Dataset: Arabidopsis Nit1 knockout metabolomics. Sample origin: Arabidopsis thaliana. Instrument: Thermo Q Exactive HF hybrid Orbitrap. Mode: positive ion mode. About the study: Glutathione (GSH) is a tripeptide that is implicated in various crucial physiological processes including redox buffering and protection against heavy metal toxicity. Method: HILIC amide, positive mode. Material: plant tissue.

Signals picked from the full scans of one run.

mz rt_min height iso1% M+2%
338.124 5.84 5.4e6 16 -
500.177 5.84 4.0e6 - -
220.137 5.84 3.2e6 12 -
144.066 5.84 3.2e6 - -
180.087 5.84 1.9e6 - -
228.098 5.84 1.8e6 - -
468.151 5.84 1.6e6 - -
422.203 5.85 2.6e6 19 -
134.063 5.85 2.5e6 - -
366.176 5.85 1.3e6 - -
446.166 5.86 1.8e6 21 -
471.198 5.87 3.0e6 24 -
277.129 5.87 3.0e6 13 -
501.187 5.87 2.5e6 29 -
382.190 5.87 2.2e6 22 -
193.159 5.87 2.0e6 13 -
471.177 5.87 1.5e6 - -
126.066 5.87 8.0e6 6 3
476.250 5.87 1.6e6 21 -
633.293 5.88 7.1e6 37 9
363.069 5.88 5.3e6 - -
207.077 5.88 2.1e6 - -
703.149 5.88 1.7e6 42 -
254.125 5.88 1.6e6 - -
314.092 5.88 1.3e6 - -
645.256 5.88 1.3e6 - -
210.135 5.88 1.2e6 - -
100.076 5.89 7.7e6 - -
327.148 5.89 6.4e6 13 4
433.113 5.89 5.6e6 23 -
172.097 5.89 4.5e6 10 -
156.113 5.89 4.0e6 - -
374.145 5.89 2.6e6 17 -
287.055 5.89 2.0e6 20 -
102.091 5.89 1.9e6 - -
379.043 5.89 1.5e6 18 -
367.169 5.89 1.5e6 - -
158.027 5.90 5.9e6 6 -
216.086 5.90 5.3e6 16 -
170.118 5.90 1.4e6 - -
236.113 5.90 1.4e6 - -
231.116 5.90 1.0e7 - -
552.208 5.90 4.4e6 27 5
205.137 5.91 1.3e6 - -
339.108 5.92 1.6e6 19 -
66.128 5.92 1.3e6 - -
235.144 5.93 1.5e6 - -
219.116 5.94 4.1e6 11 -
305.150 5.94 1.6e6 18 -
476.250 5.94 2.2e6 22 -
236.132 5.94 2.2e6 13 -
128.143 5.94 1.8e6 - -
541.359 5.94 1.4e6 33 -
381.202 5.95 4.5e6 21 -
96.575 5.95 1.6e6 - -
175.148 5.96 1.1e7 14 -
383.128 5.96 2.3e6 13 -
165.058 5.96 1.1e7 8 6
147.048 5.96 1.1e7 6 4
221.084 5.96 4.6e6 10 -
381.112 5.96 2.9e6 26 -
478.213 5.96 2.8e6 34 -
558.191 5.96 2.0e6 35 27
119.053 5.96 1.9e6 - -
500.155 5.96 1.6e6 27 -
245.186 5.96 1.6e6 - -
344.103 5.96 1.4e6 - -
366.101 5.96 1.3e6 23 -
496.106 5.97 5.4e6 20 -
479.079 5.97 5.1e6 18 -
99.778 5.97 1.5e6 - -
380.104 5.98 1.3e6 - -
355.187 5.99 9.4e6 21 -
118.065 5.99 2.1e6 - -
448.203 5.99 2.0e6 32 -
461.239 5.99 1.3e6 - -
485.166 6.00 8.6e6 26 5
483.122 6.00 3.2e6 25 8
418.192 6.00 1.4e6 36 -
351.102 6.00 1.3e6 - -
174.037 6.00 1.3e6 - -
449.069 6.01 3.1e6 19 9
151.081 6.01 1.9e6 - -
189.048 6.01 1.6e6 - -
259.123 6.01 9.1e6 18 -
377.146 6.02 3.0e6 18 -
498.093 6.02 2.7e6 23 -
148.025 6.03 1.1e7 6 10
635.272 6.03 4.0e6 38 11
328.089 6.03 3.1e6 12 10
90.091 6.03 2.4e6 - -
388.124 6.03 1.4e6 20 -
279.134 6.04 8.0e6 13 -
352.161 6.04 1.7e6 13 -
222.080 6.04 1.2e6 - -
502.192 6.04 9.5e6 21 7
156.113 6.04 3.8e6 - -
530.225 6.04 1.6e6 21 39
387.140 6.04 1.6e6 13 -
234.099 6.04 1.5e6 - -
507.148 6.05 2.3e6 24 -
141.087 6.05 2.0e6 9 4
367.169 6.06 2.9e6 20 -
684.251 6.06 1.5e6 25 -
219.116 6.06 1.3e6 - -
190.050 6.07 9.0e6 10 -
360.166 6.07 5.0e6 17 -
132.102 6.07 2.2e6 - -
355.187 6.07 8.9e6 15 3
325.103 6.07 6.9e6 14 -
160.133 6.08 2.8e6 9 -
516.181 6.09 3.0e6 32 5
465.187 6.10 1.6e6 29 -
472.161 6.11 8.9e6 27 5
262.119 6.11 4.3e6 14 -
156.113 6.11 3.9e6 8 -
418.136 6.11 2.1e6 15 -
563.170 6.11 1.7e6 29 -
356.134 6.11 1.4e6 17 -
207.138 6.11 1.4e6 13 -
473.202 6.11 1.3e6 22 -
502.172 6.11 8.3e6 29 5
174.137 6.11 3.4e6 7 -
114.092 6.11 2.1e6 - -
170.093 6.11 2.0e6 - -
340.143 6.11 2.0e6 15 -
334.150 6.11 1.4e6 - -
178.090 6.11 1.4e6 - -
581.181 6.11 1.3e6 42 -
333.156 6.12 3.1e6 16 -
490.229 6.12 3.0e6 20 -
487.193 6.12 1.4e6 29 -
501.187 6.12 1.4e6 - -
323.118 6.12 1.4e6 - -
532.251 6.13 1.6e6 22 -
347.124 6.13 1.4e6 18 -
561.220 6.14 6.8e6 32 7
76.076 6.14 5.9e6 - -
566.245 6.14 1.9e6 26 -
118.098 6.14 1.8e6 - -
445.179 6.14 1.3e6 - -
153.041 6.14 1.7e6 - -
328.137 6.14 1.5e6 - -
417.133 6.15 1.8e6 - -
462.140 6.15 1.7e6 29 -
497.090 6.15 1.6e6 22 -
471.144 6.15 1.2e6 - -
200.092 6.16 1.7e6 9 -
120.102 6.17 3.6e6 - -
118.086 6.17 1.6e6 - -
270.155 6.17 1.5e6 - -
240.101 6.17 8.7e6 - -
241.122 6.17 5.7e6 9 -
256.139 6.17 2.4e6 - -
413.103 6.17 1.5e6 - -
608.159 6.17 1.2e6 - -
374.145 6.18 7.6e6 16 -
234.020 6.18 1.3e6 - -
422.163 6.20 3.5e6 - -
400.749 6.20 3.1e6 - -
196.015 6.22 8.0e6 - -
196.111 6.22 4.4e6 - -
192.752 6.22 4.3e6 - -
395.112 6.22 3.5e6 - -
781.233 6.22 2.4e6 - -
65.130 6.22 2.0e6 - -
67.207 6.22 1.5e6 - -
114.091 6.22 6.1e6 - -
87.068 6.22 4.7e6 - -
215.087 6.22 4.4e6 - -
199.459 6.22 4.2e6 - -
196.087 6.22 4.2e6 - -
152.038 6.24 5.3e6 - -
373.183 6.24 3.9e6 - -
98.029 6.24 3.2e6 - -
67.205 6.24 2.9e6 - -
98.031 6.24 2.5e6 - -
381.846 6.24 2.5e6 - -
400.737 6.24 2.3e6 - -
178.126 6.24 1.0e7 - -
65.129 6.24 3.7e6 - -
393.261 6.24 2.9e6 - -
98.277 6.24 2.4e6 - -
98.279 6.24 2.2e6 - -
146.542 6.24 1.4e6 - -
393.253 6.25 4.1e6 - -
389.005 6.25 3.4e6 - -
200.064 6.25 1.8e6 - -
283.132 6.25 3.1e6 - -
87.068 6.26 5.2e6 - -
195.312 6.27 6.6e6 - -
196.820 6.27 6.4e6 - -
192.754 6.27 4.8e6 - -
199.462 6.27 4.8e6 - -
196.047 6.27 7.1e6 - -
196.084 6.27 4.6e6 - -
310.165 6.27 2.1e6 - -
196.041 6.28 3.6e6 - -
199.071 6.28 1.7e6 - -
88.076 6.29 8.5e6 - -
